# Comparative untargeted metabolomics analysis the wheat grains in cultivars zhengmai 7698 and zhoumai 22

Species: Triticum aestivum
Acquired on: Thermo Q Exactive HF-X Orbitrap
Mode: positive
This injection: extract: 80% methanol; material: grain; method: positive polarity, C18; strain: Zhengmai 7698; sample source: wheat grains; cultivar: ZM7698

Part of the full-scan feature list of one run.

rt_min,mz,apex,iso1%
11.46,107.3998,3.4e6,-
11.47,483.3061,6.5e6,79
11.47,717.2296,3.4e6,72
11.47,811.5370,3.3e6,74
11.48,220.9347,1.3e7,-
11.48,910.5086,5.0e6,44
11.48,981.5925,4.3e6,57
11.49,284.2948,1.5e7,22
11.49,645.4701,1.1e7,44
11.49,119.0556,4.9e6,-
11.49,833.4813,4.2e6,49
11.50,778.5413,2.1e7,38
11.50,583.3968,1.5e7,35
11.50,812.6158,1.2e7,52
11.50,105.0400,7.9e6,-
11.50,1156.8259,7.7e6,-
11.50,418.8797,5.8e6,-
11.50,415.3571,4.0e6,-
11.51,870.0762,1.2e7,78
11.51,350.8923,1.0e7,-
11.51,471.2994,1.0e7,35
11.51,184.9736,8.0e6,-
11.51,593.5982,4.5e6,-
11.51,768.5183,3.4e6,116
11.52,533.2709,4.0e6,50
11.52,816.0257,3.8e6,115
11.52,455.7521,3.7e6,-
11.53,842.5220,2.0e7,47
11.53,675.6764,1.9e7,48
11.53,567.4291,1.7e7,71
11.53,438.3430,7.7e6,33
11.53,303.3048,6.1e6,-
11.53,566.6236,5.7e6,56
11.53,406.3170,5.0e6,-
11.53,480.8497,4.8e6,-
11.53,681.5065,4.2e6,-
11.53,413.3413,3.6e6,-
11.53,204.6614,3.5e6,-
11.54,615.5799,2.4e7,47
11.54,321.3153,2.4e7,25
